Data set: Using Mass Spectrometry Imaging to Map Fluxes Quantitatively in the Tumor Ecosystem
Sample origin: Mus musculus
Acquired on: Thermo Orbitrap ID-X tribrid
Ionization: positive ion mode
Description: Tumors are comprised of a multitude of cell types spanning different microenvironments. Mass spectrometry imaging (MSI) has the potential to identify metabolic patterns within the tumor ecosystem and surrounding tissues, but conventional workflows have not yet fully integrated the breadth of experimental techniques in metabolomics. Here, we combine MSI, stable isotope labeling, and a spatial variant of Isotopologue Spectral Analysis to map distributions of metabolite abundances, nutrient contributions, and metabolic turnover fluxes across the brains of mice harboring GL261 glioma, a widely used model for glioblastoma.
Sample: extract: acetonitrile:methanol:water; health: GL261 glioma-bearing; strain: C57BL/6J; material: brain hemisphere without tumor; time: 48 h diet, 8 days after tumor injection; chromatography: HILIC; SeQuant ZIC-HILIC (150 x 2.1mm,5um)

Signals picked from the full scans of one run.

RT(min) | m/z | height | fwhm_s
10.79 | 115.123 | 4.3e3 | 105
10.79 | 118.065 | 4.2e3 | 24
10.79 | 173.081 | 3.9e3 | 59
10.79 | 164.067 | 2.5e3 | 51
10.79 | 552.831 | 2.4e3 | 16
10.83 | 139.123 | 1.1e4 | 26
10.83 | 152.071 | 1.1e4 | 29
10.83 | 113.107 | 8.6e3 | 8
10.83 | 123.964 | 8.5e3 | 43
10.83 | 88.076 | 6.6e3 | 25
10.83 | 123.100 | 6.2e3 | 20
10.83 | 91.054 | 5.7e3 | 12
10.83 | 111.055 | 5.7e3 | 35
10.83 | 199.180 | 5.6e3 | 139
10.83 | 125.071 | 3.8e3 | 22
10.83 | 137.046 | 3.6e3 | 51
10.83 | 120.056 | 2.5e3 | 25
10.86 | 236.938 | 6.2e4 | 284
10.86 | 146.980 | 4.2e4 | 151
10.86 | 190.107 | 9.8e3 | 33
10.86 | 158.154 | 8.1e3 | 45
10.86 | 131.118 | 7.3e3 | 45
10.86 | 111.092 | 5.0e3 | 10
10.86 | 128.071 | 5.0e3 | 108
10.86 | 86.096 | 4.1e3 | 27
10.86 | 794.754 | 2.5e3 | 18
10.89 | 81.045 | 4.7e4 | 16
10.89 | 212.092 | 3.0e4 | 8
10.89 | 173.478 | 1.1e4 | 16
10.89 | 110.071 | 9.4e3 | 27
10.89 | 83.060 | 8.4e3 | 49
10.89 | 95.060 | 7.5e3 | 25
10.89 | 154.086 | 6.9e3 | 23
10.89 | 93.045 | 5.2e3 | 20
10.89 | 103.956 | 4.0e3 | 20
10.89 | 90.055 | 3.8e3 | 24
10.89 | 167.154 | 2.7e3 | 104
10.89 | 152.107 | 2.4e3 | 24
10.89 | 90.021 | 2.4e3 | 43
10.92 | 574.827 | 2.5e4 | 236
10.92 | 130.086 | 8.9e3 | 10
10.92 | 494.851 | 5.1e3 | 211
10.92 | 476.840 | 3.5e3 | 61
10.92 | 132.056 | 2.8e3 | 114
10.92 | 590.801 | 2.3e3 | 31
10.96 | 147.112 | 3.4e4 | 8
10.96 | 154.123 | 3.0e3 | 115
10.99 | 152.071 | 1.9e4 | 29
10.99 | 112.051 | 1.0e4 | 47
10.99 | 190.107 | 9.6e3 | 8
10.99 | 154.086 | 9.3e3 | 16
10.99 | 91.054 | 9.2e3 | 14
10.99 | 103.075 | 5.9e3 | 20
10.99 | 157.028 | 5.8e3 | 26
10.99 | 89.060 | 5.6e3 | 16
10.99 | 118.065 | 3.8e3 | 49
10.99 | 202.924 | 3.6e3 | 16
10.99 | 148.060 | 3.1e3 | 18
10.99 | 152.057 | 3.0e3 | 65
10.99 | 126.091 | 2.9e3 | 102
10.99 | 150.055 | 2.9e3 | 59
10.99 | 107.060 | 2.6e3 | 18
11.02 | 79.042 | 5.2e4 | 14
11.02 | 84.081 | 2.0e4 | 12
11.02 | 202.180 | 2.0e4 | 71
11.02 | 137.060 | 1.9e4 | 16
11.02 | 499.041 | 9.5e3 | 16
11.02 | 130.109 | 8.1e3 | 8
11.02 | 86.060 | 6.9e3 | 25
11.02 | 111.092 | 6.4e3 | 16
11.02 | 88.076 | 6.2e3 | 10
11.02 | 72.081 | 6.2e3 | 10
11.02 | 99.055 | 5.6e3 | 29
11.02 | 323.077 | 4.4e3 | 10
11.02 | 675.005 | 3.8e3 | 14
11.02 | 128.082 | 3.3e3 | 28
11.02 | 151.096 | 3.1e3 | 16
11.02 | 544.969 | 3.1e3 | 12
11.02 | 100.039 | 2.8e3 | 118
11.02 | 149.023 | 2.8e3 | 141
11.02 | 427.378 | 2.5e3 | 22
11.02 | 198.149 | 2.3e3 | 41
11.05 | 91.029 | 4.0e4 | 114
11.05 | 130.086 | 3.3e4 | 12
11.05 | 130.159 | 1.6e4 | 96
11.05 | 121.086 | 1.0e4 | 65
11.05 | 100.076 | 6.3e3 | 31
11.05 | 521.023 | 5.8e3 | 16
11.05 | 84.044 | 4.8e3 | 24
11.05 | 345.059 | 4.7e3 | 12
11.05 | 191.091 | 4.5e3 | 113
11.05 | 696.987 | 3.9e3 | 16
11.05 | 522.986 | 3.6e3 | 16
11.05 | 129.102 | 3.1e3 | 31
11.09 | 136.062 | 2.6e4 | 234
11.09 | 147.111 | 1.2e4 | 10
11.09 | 123.080 | 4.8e3 | 31
11.12 | 720.932 | 2.7e3 | 16
11.15 | 212.092 | 4.5e4 | 20
11.15 | 352.928 | 3.5e4 | 20
11.15 | 81.044 | 1.2e4 | 22
11.15 | 105.045 | 1.1e4 | 27
11.15 | 146.978 | 7.2e3 | 75
11.15 | 95.060 | 4.9e3 | 10
11.15 | 111.055 | 4.0e3 | 10
11.15 | 172.097 | 2.6e3 | 33
11.18 | 236.934 | 7.6e3 | 118
11.18 | 498.822 | 3.7e3 | 43
11.18 | 147.076 | 3.4e3 | 27
11.18 | 375.920 | 2.6e3 | 22
11.18 | 440.863 | 2.4e3 | 47
11.22 | 79.042 | 5.1e4 | 22
11.22 | 254.949 | 1.9e4 | 282
11.22 | 130.109 | 1.5e4 | 16
11.22 | 114.091 | 9.5e3 | 18
11.22 | 130.050 | 7.3e3 | 24
11.22 | 634.794 | 7.3e3 | 55
11.22 | 110.071 | 5.8e3 | 26
11.22 | 99.055 | 5.5e3 | 20
11.22 | 111.092 | 5.3e3 | 16
11.22 | 89.060 | 5.2e3 | 12
11.22 | 125.071 | 5.0e3 | 29
11.22 | 148.060 | 4.4e3 | 18
11.22 | 222.029 | 3.8e3 | 88
11.22 | 171.149 | 3.7e3 | 65
11.22 | 104.107 | 3.4e3 | 10
11.22 | 551.885 | 2.9e3 | 41
11.22 | 204.089 | 2.6e3 | 88
11.22 | 235.913 | 2.3e3 | 49
11.25 | 81.045 | 4.7e4 | 26
11.25 | 114.066 | 4.7e4 | 146
11.25 | 87.044 | 1.1e4 | 33
11.25 | 115.087 | 1.1e4 | 24
11.25 | 113.107 | 9.0e3 | 12
11.25 | 86.060 | 7.8e3 | 29
11.25 | 163.133 | 4.7e3 | 26
11.25 | 162.009 | 3.3e3 | 82
11.25 | 460.837 | 2.6e3 | 45
11.28 | 123.964 | 9.0e3 | 16
11.28 | 116.071 | 5.7e3 | 14
11.28 | 188.070 | 5.3e3 | 33
11.28 | 170.118 | 5.1e3 | 24
11.28 | 103.956 | 3.7e3 | 33
11.32 | 95.060 | 7.4e3 | 8
11.32 | 230.125 | 3.4e3 | 26
11.32 | 110.060 | 3.3e3 | 45
11.32 | 124.076 | 2.5e3 | 63
11.32 | 128.953 | 2.5e3 | 45
11.35 | 100.112 | 3.7e3 | 18
11.38 | 212.092 | 4.6e4 | 10
11.38 | 175.116 | 2.4e4 | 8
11.38 | 151.061 | 4.3e3 | 39
11.41 | 115.087 | 9.9e3 | 14
11.41 | 113.107 | 8.6e3 | 10
11.41 | 157.028 | 5.9e3 | 25
11.41 | 113.071 | 4.2e3 | 22
11.41 | 96.044 | 3.5e3 | 45
11.41 | 280.993 | 2.4e3 | 79
11.41 | 127.050 | 2.3e3 | 31
11.45 | 123.100 | 6.4e3 | 24
11.45 | 105.055 | 4.6e3 | 18
11.45 | 111.055 | 4.6e3 | 22
11.45 | 93.045 | 4.0e3 | 26
11.45 | 112.087 | 3.6e3 | 27
11.45 | 139.050 | 2.8e3 | 45
11.45 | 427.378 | 2.5e3 | 22
11.48 | 175.117 | 4.1e4 | 12
11.48 | 132.077 | 2.4e4 | 16
11.48 | 112.051 | 1.1e4 | 31
11.48 | 104.107 | 9.9e3 | 8
11.48 | 190.107 | 9.9e3 | 28
11.48 | 116.071 | 8.7e3 | 24
11.48 | 114.091 | 7.9e3 | 18
11.48 | 158.154 | 7.7e3 | 29
11.48 | 158.092 | 7.1e3 | 16
11.48 | 88.076 | 6.9e3 | 29
11.48 | 95.060 | 6.4e3 | 22
11.48 | 184.073 | 6.3e3 | 27
11.48 | 130.097 | 4.6e3 | 10
11.48 | 141.051 | 4.3e3 | 94
11.48 | 118.086 | 4.0e3 | 88
11.48 | 78.009 | 3.5e3 | 12
11.48 | 132.065 | 3.4e3 | 71
11.48 | 173.081 | 3.2e3 | 45
11.48 | 151.096 | 3.1e3 | 96
11.48 | 124.059 | 2.4e3 | 22
11.48 | 138.055 | 2.3e3 | 31
11.48 | 259.975 | 2.3e3 | 37
11.51 | 173.477 | 1.2e4 | 29
11.51 | 111.092 | 5.1e3 | 20
11.51 | 123.080 | 4.8e3 | 24
11.51 | 213.073 | 4.3e3 | 84
11.51 | 144.065 | 3.6e3 | 80
11.51 | 176.116 | 3.5e3 | 16
11.51 | 134.012 | 3.4e3 | 61
11.55 | 160.075 | 1.0e4 | 10
11.55 | 72.081 | 7.7e3 | 41
11.55 | 214.927 | 6.1e3 | 51
11.55 | 89.060 | 6.1e3 | 35
11.55 | 191.091 | 6.0e3 | 29
11.55 | 86.096 | 5.5e3 | 22
11.55 | 189.134 | 5.0e3 | 18
11.55 | 97.991 | 4.7e3 | 49
11.55 | 116.002 | 4.1e3 | 16
11.55 | 125.071 | 4.1e3 | 10
11.55 | 120.066 | 3.0e3 | 53
11.55 | 397.993 | 3.0e3 | 180
11.55 | 74.060 | 2.9e3 | 29
11.55 | 629.838 | 2.3e3 | 26
11.58 | 93.040 | 6.5e3 | 29
11.58 | 103.075 | 5.3e3 | 18
11.58 | 126.066 | 3.8e3 | 78
11.58 | 530.904 | 2.7e3 | 43
11.58 | 212.212 | 2.3e3 | 75
11.61 | 212.092 | 6.5e4 | 27
11.61 | 352.928 | 3.1e4 | 104
11.64 | 86.060 | 6.5e3 | 22
11.64 | 184.073 | 4.7e3 | 18
11.64 | 147.076 | 3.3e3 | 53
11.64 | 168.069 | 2.8e3 | 49
11.68 | 112.050 | 9.5e3 | 12
11.68 | 139.123 | 9.0e3 | 24
11.68 | 131.118 | 6.9e3 | 24
11.68 | 83.060 | 6.6e3 | 8
11.68 | 100.112 | 4.1e3 | 14
11.68 | 93.045 | 4.0e3 | 20
11.68 | 111.055 | 4.0e3 | 25
11.68 | 125.071 | 3.7e3 | 37
11.71 | 177.975 | 1.1e4 | 16
11.71 | 84.044 | 4.4e3 | 57
11.71 | 91.054 | 4.0e3 | 8
11.71 | 147.113 | 3.9e3 | 39
11.71 | 101.071 | 3.7e3 | 16
11.71 | 588.837 | 3.0e3 | 31
11.71 | 105.954 | 2.7e3 | 16
11.71 | 156.102 | 2.4e3 | 20
11.74 | 80.049 | 1.2e4 | 53
11.74 | 100.076 | 6.6e3 | 12
11.74 | 99.055 | 5.6e3 | 18
11.74 | 188.070 | 5.6e3 | 14
11.74 | 123.100 | 5.1e3 | 29
11.74 | 116.143 | 5.1e3 | 47
11.74 | 163.133 | 4.7e3 | 22
11.74 | 193.133 | 2.9e3 | 24
11.74 | 575.827 | 2.6e3 | 18
11.77 | 160.076 | 5.4e4 | 12
11.77 | 170.118 | 4.4e3 | 22
11.77 | 202.924 | 4.4e3 | 14
11.77 | 116.002 | 3.8e3 | 14
11.77 | 126.055 | 3.7e3 | 20
11.77 | 113.071 | 3.7e3 | 24
11.81 | 191.091 | 6.0e3 | 33
11.81 | 95.060 | 5.3e3 | 18
11.81 | 88.076 | 5.2e3 | 22
11.81 | 158.957 | 3.4e3 | 16
11.84 | 114.091 | 7.4e3 | 20
11.84 | 91.054 | 4.1e3 | 10
11.84 | 154.086 | 3.9e3 | 8
11.84 | 390.891 | 2.8e3 | 67
11.84 | 200.128 | 2.6e3 | 110
11.90 | 173.478 | 1.1e4 | 51
11.90 | 173.081 | 4.6e3 | 27
11.90 | 116.002 | 3.7e3 | 12
11.90 | 110.060 | 2.7e3 | 14
11.90 | 172.097 | 2.5e3 | 37
11.90 | 277.128 | 2.4e3 | 20
11.94 | 93.045 | 4.4e3 | 8
11.94 | 123.040 | 3.8e3 | 61
11.94 | 100.112 | 3.4e3 | 14
11.94 | 97.076 | 3.3e3 | 69
11.97 | 114.066 | 4.0e4 | 69
11.97 | 177.975 | 1.3e4 | 29
11.97 | 112.051 | 8.8e3 | 20
11.97 | 123.964 | 8.7e3 | 27
11.97 | 104.037 | 7.9e3 | 10
11.97 | 103.075 | 7.3e3 | 22
11.97 | 86.060 | 6.8e3 | 22
11.97 | 390.882 | 6.6e3 | 184
11.97 | 83.060 | 6.6e3 | 10
11.97 | 396.887 | 5.9e3 | 114
11.97 | 177.102 | 5.7e3 | 47
11.97 | 111.092 | 5.6e3 | 18
11.97 | 152.071 | 5.5e3 | 24
11.97 | 116.071 | 4.7e3 | 14
11.97 | 172.116 | 4.4e3 | 43
11.97 | 139.018 | 4.2e3 | 10
11.97 | 151.061 | 3.9e3 | 10
11.97 | 374.894 | 3.6e3 | 57
11.97 | 432.847 | 3.0e3 | 61
11.97 | 204.089 | 2.8e3 | 10
11.97 | 112.076 | 2.7e3 | 82
11.97 | 329.181 | 2.3e3 | 14
12.00 | 130.159 | 1.5e4 | 35
12.00 | 157.029 | 5.5e3 | 51
12.00 | 97.991 | 4.3e3 | 29
12.00 | 74.060 | 3.6e3 | 49
12.00 | 91.054 | 3.3e3 | 22
12.00 | 101.071 | 2.9e3 | 8
12.00 | 142.086 | 2.9e3 | 94
12.04 | 72.081 | 6.5e3 | 26
12.04 | 123.100 | 5.8e3 | 12
12.04 | 354.908 | 5.1e3 | 78
12.04 | 214.927 | 4.7e3 | 12
12.04 | 148.060 | 4.1e3 | 59
12.04 | 572.849 | 3.6e3 | 69
12.04 | 734.569 | 3.6e3 | 26
12.04 | 206.154 | 3.5e3 | 22
12.04 | 96.044 | 3.5e3 | 12
12.04 | 198.149 | 2.6e3 | 78
12.04 | 124.059 | 2.5e3 | 49
12.07 | 160.074 | 1.4e4 | 26
12.07 | 163.133 | 4.1e3 | 24
12.10 | 103.956 | 4.3e3 | 24
12.10 | 202.924 | 3.7e3 | 26
12.10 | 375.921 | 2.3e3 | 22
12.13 | 121.086 | 1.1e4 | 39
12.13 | 270.148 | 8.0e3 | 165
12.13 | 393.920 | 4.5e3 | 74
12.13 | 164.007 | 3.1e3 | 43
12.13 | 96.044 | 3.0e3 | 10
12.17 | 123.964 | 9.1e3 | 20
12.17 | 83.060 | 6.5e3 | 12
12.17 | 214.927 | 4.7e3 | 49
12.17 | 110.071 | 4.2e3 | 33
12.17 | 284.197 | 3.1e3 | 78
12.17 | 105.055 | 3.1e3 | 51
12.20 | 132.077 | 1.6e4 | 27
12.20 | 93.040 | 6.0e3 | 29
12.20 | 113.071 | 5.3e3 | 22
12.20 | 111.092 | 5.2e3 | 26
12.20 | 141.051 | 4.1e3 | 29
12.20 | 93.045 | 3.4e3 | 18
12.20 | 110.060 | 3.1e3 | 22
12.20 | 138.055 | 2.5e3 | 78
12.20 | 96.081 | 2.3e3 | 65
12.23 | 155.070 | 3.3e3 | 86
12.23 | 238.935 | 2.7e3 | 102
12.23 | 204.089 | 2.3e3 | 24
12.26 | 258.920 | 1.3e4 | 219
12.26 | 162.009 | 4.6e3 | 43
12.26 | 86.096 | 4.3e3 | 10
12.26 | 128.953 | 3.3e3 | 45
12.30 | 72.081 | 5.6e3 | 8
12.30 | 93.045 | 4.2e3 | 20
12.30 | 152.082 | 3.9e3 | 35
12.33 | 276.930 | 2.3e4 | 219
12.33 | 145.985 | 4.3e3 | 18
12.33 | 206.154 | 3.6e3 | 12
12.33 | 109.076 | 3.6e3 | 12
12.33 | 102.055 | 3.5e3 | 43
12.36 | 158.154 | 7.4e3 | 39
12.36 | 89.060 | 6.5e3 | 51
12.36 | 99.055 | 5.6e3 | 25
12.36 | 171.149 | 3.1e3 | 10
12.36 | 105.954 | 2.6e3 | 29
12.36 | 151.087 | 2.4e3 | 127
12.40 | 138.091 | 2.0e4 | 176
12.40 | 202.180 | 1.8e4 | 33
12.40 | 145.134 | 1.8e4 | 104
12.40 | 144.980 | 1.6e4 | 8
12.40 | 130.159 | 1.4e4 | 18
12.40 | 131.118 | 8.3e3 | 41
12.40 | 113.107 | 7.6e3 | 22
12.40 | 88.076 | 7.2e3 | 27
12.40 | 116.071 | 6.9e3 | 26
12.40 | 170.118 | 5.3e3 | 29
12.40 | 152.071 | 5.3e3 | 29
12.40 | 412.873 | 4.7e3 | 39
12.40 | 374.910 | 4.7e3 | 86
12.40 | 113.071 | 4.4e3 | 33
12.40 | 116.143 | 4.0e3 | 35
12.40 | 103.131 | 3.1e3 | 37
12.40 | 134.012 | 3.1e3 | 16
12.40 | 84.081 | 3.0e3 | 49
12.40 | 376.921 | 2.4e3 | 65
12.40 | 99.066 | 2.3e3 | 39
12.43 | 416.873 | 3.4e4 | 225
12.43 | 154.086 | 4.8e3 | 31
12.43 | 103.956 | 4.8e3 | 31
12.43 | 148.060 | 4.2e3 | 20
12.43 | 195.123 | 4.1e3 | 82
12.43 | 125.071 | 4.1e3 | 16
12.43 | 656.775 | 3.6e3 | 86
12.43 | 118.065 | 3.5e3 | 41
12.43 | 129.102 | 2.4e3 | 28
12.46 | 139.123 | 1.2e4 | 33
12.46 | 596.809 | 1.1e4 | 192
12.46 | 748.827 | 7.7e3 | 182
12.46 | 86.060 | 7.0e3 | 25
12.46 | 95.060 | 6.1e3 | 31
12.46 | 139.018 | 5.4e3 | 28
12.46 | 110.071 | 4.9e3 | 18
12.46 | 173.081 | 4.7e3 | 22
12.46 | 195.088 | 3.2e3 | 114
12.46 | 129.066 | 3.1e3 | 90
12.46 | 190.067 | 2.8e3 | 55
12.46 | 313.175 | 2.5e3 | 78
12.46 | 416.865 | 2.3e3 | 78
12.46 | 322.186 | 2.3e3 | 51
12.49 | 132.077 | 1.8e4 | 8
